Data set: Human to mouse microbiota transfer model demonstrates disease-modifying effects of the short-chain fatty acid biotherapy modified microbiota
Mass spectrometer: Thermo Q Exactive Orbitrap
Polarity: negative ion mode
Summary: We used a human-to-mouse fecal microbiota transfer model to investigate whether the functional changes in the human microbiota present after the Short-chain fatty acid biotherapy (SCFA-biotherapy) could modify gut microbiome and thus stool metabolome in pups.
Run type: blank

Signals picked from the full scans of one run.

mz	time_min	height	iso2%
428.825	18.14	8.6e4	-
256.910	18.14	5.8e4	-
547.778	18.14	3.6e4	-
346.845	18.15	9.8e4	-
391.840	18.15	7.3e4	-
361.864	18.15	7.2e4	-
416.842	18.15	6.7e4	-
505.792	18.15	3.7e4	-
515.790	18.15	3.0e4	-
444.825	18.15	2.9e4	-
411.837	18.17	6.5e4	-
238.948	18.17	6.1e4	-
296.882	18.17	5.2e4	-
403.849	18.17	4.3e4	-
211.917	18.17	3.9e4	-
517.797	18.17	3.3e4	-
308.881	18.18	1.1e5	-
305.873	18.18	8.9e4	-
312.899	18.18	7.6e4	-
455.819	18.18	4.4e4	-
388.831	18.20	8.2e4	-
306.898	18.20	7.5e4	-
286.922	18.20	5.3e4	-
456.832	18.20	4.6e4	-
314.880	18.20	3.8e4	-
362.852	18.22	6.8e4	-
461.810	18.22	5.6e4	-
178.815	18.22	4.6e4	-
263.886	18.22	4.5e4	-
464.819	18.22	4.2e4	-
617.744	18.22	4.1e4	-
259.919	18.22	4.1e4	-
586.754	18.22	3.9e4	-
556.777	18.22	3.8e4	-
154.087	18.22	3.0e4	-
434.842	18.23	9.2e4	-
208.935	18.23	6.6e4	-
206.937	18.23	5.7e4	-
288.156	18.23	5.4e4	-
254.926	18.23	4.7e4	-
418.865	18.23	3.8e4	-
462.808	18.23	3.5e4	-
511.781	18.23	3.4e4	-
555.766	18.23	3.2e4	-
202.072	18.23	2.9e4	-
164.072	18.23	2.9e4	-
280.906	18.25	1.0e5	-
300.894	18.25	1.0e5	-
289.899	18.25	3.8e4	-
320.895	18.25	3.7e4	-
134.973	18.25	3.2e4	-
638.729	18.25	2.9e4	-
341.867	18.26	1.0e5	-
347.859	18.26	6.1e4	-
352.894	18.26	4.9e4	-
286.892	18.26	4.1e4	-
383.853	18.26	4.1e4	-
94.986	18.26	3.8e4	-
94.991	18.26	3.7e4	-
339.871	18.26	3.6e4	-
386.865	18.26	3.5e4	-
94.970	18.26	3.4e4	-
267.908	18.26	3.3e4	-
503.795	18.26	3.3e4	-
149.963	18.26	2.9e4	-
294.903	18.28	1.0e5	-
285.877	18.28	6.5e4	-
203.929	18.28	4.5e4	-
354.873	18.28	3.4e4	-
210.932	18.28	2.9e4	-
506.802	18.28	2.9e4	-
235.953	18.30	9.3e4	-
334.896	18.30	8.9e4	-
346.876	18.30	8.5e4	-
353.876	18.30	5.7e4	-
453.823	18.30	5.0e4	-
408.828	18.30	3.9e4	-
525.786	18.30	3.6e4	-
475.812	18.30	3.5e4	-
311.891	18.30	3.4e4	-
257.910	18.30	3.1e4	-
445.834	18.30	3.0e4	-
398.830	18.30	2.9e4	-
252.892	18.31	6.8e4	-
232.925	18.31	4.2e4	-
504.794	18.31	4.1e4	-
371.860	18.31	3.4e4	-
248.911	18.31	2.9e4	-
523.777	18.31	2.9e4	-
202.918	18.33	6.6e4	-
333.880	18.33	5.4e4	-
250.920	18.33	4.8e4	-
335.850	18.33	4.4e4	-
400.840	18.33	4.2e4	-
294.877	18.33	4.1e4	-
317.882	18.33	3.8e4	-
578.768	18.33	3.5e4	-
301.395	18.33	3.5e4	-
258.909	18.33	3.2e4	-
400.867	18.35	6.0e4	-
352.863	18.35	5.3e4	-
372.857	18.35	3.7e4	-
94.987	18.35	3.4e4	-
412.849	18.36	5.0e4	-
422.833	18.36	4.8e4	-
436.836	18.36	4.1e4	-
496.804	18.36	3.3e4	-
342.880	18.36	2.9e4	-
297.885	18.38	8.8e4	-
322.863	18.38	6.2e4	-
370.865	18.38	5.2e4	-
248.927	18.38	4.9e4	-
98.025	18.38	2.9e4	-
414.845	18.39	4.9e4	-
238.913	18.39	3.9e4	-
272.887	18.39	3.5e4	-
417.813	18.39	3.1e4	-
272.922	18.41	5.2e4	-
312.915	18.41	3.9e4	-
387.834	18.41	3.6e4	-
276.893	18.41	3.1e4	-
268.924	18.41	3.0e4	-
575.760	18.41	3.0e4	-
173.957	18.43	6.4e4	-
232.896	18.43	5.0e4	-
319.875	18.43	4.1e4	-
344.876	18.43	4.1e4	-
564.764	18.43	3.9e4	-
451.812	18.43	3.4e4	-
318.878	18.44	4.5e4	-
421.833	18.46	3.5e4	-
379.848	18.48	4.1e4	-
176.817	18.48	3.3e4	-
323.858	18.48	3.2e4	-
594.743	18.48	3.0e4	-
326.866	18.49	5.2e4	-
309.878	18.49	3.8e4	-
367.839	18.49	3.4e4	-
376.839	18.49	3.3e4	-
329.875	18.49	3.2e4	-
401.838	18.49	3.1e4	-
541.766	18.49	3.0e4	-
359.851	18.51	4.8e4	-
535.290	18.51	4.7e4	-
334.854	18.51	4.4e4	-
171.066	18.51	2.9e4	-
142.917	18.52	1.0e5	-
429.822	18.52	4.8e4	-
303.861	18.52	3.9e4	-
118.966	18.52	3.3e4	-
348.855	18.52	3.3e4	-
488.777	18.52	2.9e4	-
368.850	18.52	2.9e4	-
430.819	18.54	6.9e4	-
409.824	18.54	3.8e4	-
94.987	18.54	2.9e4	-
386.837	18.56	5.1e4	-
365.842	18.56	3.5e4	-
220.902	18.57	4.6e4	-
208.884	18.57	2.9e4	-
315.870	18.64	3.3e4	-
280.872	18.65	7.4e4	-
358.828	18.65	4.3e4	-
158.009	18.65	3.7e4	-
424.799	18.65	3.3e4	-
486.782	18.65	3.0e4	-
295.873	18.65	2.9e4	-
174.908	18.67	1.1e5	-
340.827	18.67	4.2e4	-
94.974	18.67	3.3e4	-
380.820	18.68	8.6e4	-
216.897	18.68	5.6e4	-
160.930	18.68	3.0e4	-
332.842	18.68	3.0e4	-
288.859	18.68	2.9e4	-
240.880	18.70	8.2e4	-
402.804	18.70	6.5e4	-
274.855	18.70	4.5e4	-
154.913	18.70	4.2e4	-
312.846	18.70	3.7e4	-
482.759	18.70	3.6e4	-
308.862	18.70	3.0e4	-
418.779	18.70	2.9e4	-
318.863	18.72	4.8e4	-
259.877	18.72	3.6e4	-
239.881	18.72	3.4e4	-
359.827	18.72	3.2e4	-
374.804	18.73	8.6e4	-
96.953	18.73	8.4e4	-
292.857	18.73	5.1e4	-
334.839	18.73	3.7e4	-
544.736	18.73	3.2e4	-
328.827	18.73	3.2e4	-
516.739	18.75	5.3e4	-
382.811	18.75	4.0e4	-
500.759	18.75	3.5e4	-
456.807	18.75	3.5e4	-
94.987	18.75	3.5e4	-
248.880	18.75	3.4e4	-
325.821	18.75	3.0e4	-
